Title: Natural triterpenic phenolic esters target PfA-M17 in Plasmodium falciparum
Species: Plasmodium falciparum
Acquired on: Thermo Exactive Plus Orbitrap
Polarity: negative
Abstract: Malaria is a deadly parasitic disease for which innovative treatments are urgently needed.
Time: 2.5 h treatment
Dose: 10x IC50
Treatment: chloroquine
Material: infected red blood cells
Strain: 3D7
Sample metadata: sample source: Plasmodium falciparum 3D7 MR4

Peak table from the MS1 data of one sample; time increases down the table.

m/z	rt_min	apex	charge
360.140	12.11	1.4e6	1
175.039	12.11	8.5e5	-
147.029	12.12	1.2e6	1
141.055	12.12	5.3e5	-
389.167	12.12	2.6e6	1
121.029	12.15	3.0e6	1
304.078	12.15	1.0e6	1
361.099	12.15	9.2e5	1
260.149	12.16	2.8e6	-
200.165	12.16	2.2e6	-
158.118	12.16	2.1e6	-
172.097	12.16	1.9e6	-
230.175	12.16	1.8e6	-
141.016	12.17	4.7e6	-
232.118	12.17	3.2e6	-
261.072	12.19	5.5e6	1
243.061	12.19	1.0e6	1
251.050	12.19	7.8e5	1
228.196	12.20	9.8e5	1
263.149	12.21	2.2e6	1
235.118	12.21	1.6e6	1
474.234	12.22	1.6e6	1
245.139	12.22	1.2e6	-
149.062	12.22	1.0e6	-
279.082	12.22	7.3e5	-
174.113	12.22	6.6e5	1
375.115	12.22	6.6e5	1
133.014	12.23	4.8e6	-
234.134	12.23	8.3e5	1
317.244	12.23	7.2e5	1
194.095	12.23	5.5e5	-
191.092	12.24	2.1e6	-
332.058	12.24	5.4e5	1
332.145	12.25	2.4e6	1
356.102	12.25	2.2e6	1
373.306	12.25	9.3e5	-
358.125	12.25	8.8e5	1
384.134	12.25	6.1e5	1
152.071	12.27	1.7e6	1
229.191	12.27	1.0e6	-
229.046	12.28	2.9e6	1
269.038	12.28	1.2e6	1
472.167	12.28	1.2e6	1
228.087	12.28	5.4e5	1
191.092	12.30	3.7e6	-
215.017	12.32	1.7e6	-
275.021	12.36	3.9e6	1
274.024	12.36	9.8e5	-
289.017	12.37	2.8e6	1
215.017	12.37	2.2e6	-
267.035	12.37	1.5e6	1
147.029	12.38	2.7e6	-
218.139	12.39	4.8e6	-
158.118	12.39	1.1e6	-
197.079	12.40	2.5e6	-
243.048	12.40	1.7e6	-
173.081	12.43	4.1e6	-
261.054	12.43	1.1e6	1
129.019	12.44	3.0e6	1
245.113	12.44	5.6e5	1
138.055	12.46	2.1e6	-
444.209	12.46	7.7e5	1
173.081	12.47	4.8e6	-
197.079	12.47	3.3e6	-
200.165	12.47	3.2e6	-
182.045	12.48	3.0e6	-
145.050	12.48	9.0e5	1
443.123	12.48	7.8e5	1
158.118	12.51	2.0e6	1
288.083	12.51	5.5e5	1
123.032	12.52	1.9e6	1
264.048	12.52	8.0e5	1
289.212	12.53	1.7e6	-
192.095	12.54	4.3e6	1
373.306	12.54	9.5e5	-
173.081	12.55	5.6e6	-
200.165	12.55	3.6e6	-
141.055	12.55	1.6e6	1
229.191	12.55	1.3e6	1
177.022	12.57	1.0e6	1
236.023	12.58	1.1e6	1
191.096	12.58	7.3e5	-
233.102	12.59	5.6e6	-
152.071	12.60	1.1e6	1
302.098	12.61	3.2e6	1
504.209	12.62	6.2e5	1
245.033	12.64	7.3e5	-
200.165	12.65	4.2e6	1
276.198	12.65	1.7e6	1
217.002	12.65	1.0e6	-
296.183	12.65	8.3e5	1
251.050	12.65	7.5e5	1
240.160	12.65	7.5e5	-
185.043	12.65	5.5e5	-
160.025	12.66	3.0e6	-
518.264	12.69	6.1e5	1
173.081	12.72	5.0e6	-
236.023	12.72	1.4e6	1
160.025	12.73	5.0e6	1
174.040	12.73	3.6e6	1
159.066	12.73	9.4e5	1
440.250	12.73	7.4e5	1
362.120	12.73	6.5e5	1
141.017	12.75	5.6e6	-
217.107	12.78	2.0e6	-
177.076	12.79	3.5e6	-
343.075	12.79	8.5e5	1
523.151	12.79	8.0e5	1
227.103	12.79	5.6e5	1
245.113	12.80	1.4e6	1
145.050	12.80	9.8e5	1
261.055	12.85	1.9e6	1
257.077	12.87	9.0e5	1
218.139	12.88	4.0e6	-
177.076	12.88	2.7e6	-
243.061	12.89	2.9e6	1
209.058	12.89	6.8e5	-
244.191	12.90	4.1e6	1
230.175	12.90	1.4e6	-
147.066	12.90	1.0e6	-
259.129	12.90	1.0e6	1
341.243	12.90	6.4e5	1
299.028	12.92	5.6e5	-
173.081	12.95	4.9e6	-
115.040	12.95	7.3e5	-
268.191	12.95	5.7e5	1
218.066	12.96	1.2e6	-
376.135	12.99	2.7e6	1
177.076	12.99	2.3e6	-
244.155	12.99	2.0e6	-
166.996	12.99	1.4e6	1
313.017	12.99	6.4e5	-
218.066	13.00	2.7e6	1
232.045	13.00	2.3e6	1
117.055	13.00	1.7e6	1
359.254	13.00	1.2e6	-
143.071	13.00	1.1e6	-
256.191	13.00	1.0e6	-
349.025	13.00	6.2e5	1
245.077	13.01	1.3e6	1
157.050	13.01	8.8e5	1
141.017	13.06	2.1e6	-
306.066	13.07	4.0e6	2
217.107	13.07	1.1e6	-
917.218	13.08	3.4e6	2
246.061	13.11	7.9e5	1
141.017	13.12	2.4e6	-
145.086	13.12	2.1e6	-
633.124	13.13	1.0e6	1
230.066	13.15	6.0e5	1
275.088	13.16	2.6e6	1
417.198	13.16	9.1e5	1
218.139	13.17	3.1e6	-
202.108	13.17	2.0e6	-
554.121	13.17	1.7e6	1
133.014	13.17	1.2e6	-
200.165	13.18	1.1e6	-
290.160	13.18	6.5e5	1
169.048	13.20	5.7e6	1
288.217	13.20	5.6e6	1
233.102	13.20	4.4e6	-
141.016	13.20	4.4e6	-
159.066	13.20	3.7e6	1
258.207	13.20	3.3e6	1
143.071	13.20	2.8e6	1
261.133	13.20	1.9e6	1
197.079	13.20	1.4e6	1
217.107	13.20	1.3e6	-
262.129	13.20	1.0e6	1
158.118	13.20	8.2e5	-
263.149	13.20	7.7e5	-
238.084	13.20	6.2e5	-
145.050	13.21	1.7e6	-
158.082	13.21	1.1e6	1
187.097	13.21	8.8e5	1
112.985	13.21	7.8e5	-
218.139	13.24	3.1e6	-
276.198	13.24	1.1e6	-
260.149	13.24	7.3e5	1
265.082	13.25	1.9e6	1
129.019	13.28	3.7e6	1
473.133	13.28	7.6e5	1
219.087	13.28	6.1e5	-
235.118	13.29	9.4e5	-
364.081	13.29	6.4e5	1
191.019	13.31	4.7e6	-
141.016	13.31	4.1e6	-
382.099	13.31	3.7e6	1
161.081	13.31	3.0e6	-
316.150	13.34	9.5e5	1
280.131	13.35	6.2e5	1
373.172	13.35	6.1e5	1
218.139	13.37	2.9e6	-
290.214	13.37	2.5e6	1
417.162	13.37	1.3e6	1
205.034	13.37	1.1e6	1
289.217	13.37	5.7e5	1
161.081	13.39	4.7e6	1
191.086	13.39	1.2e6	1
191.088	13.40	1.2e6	1
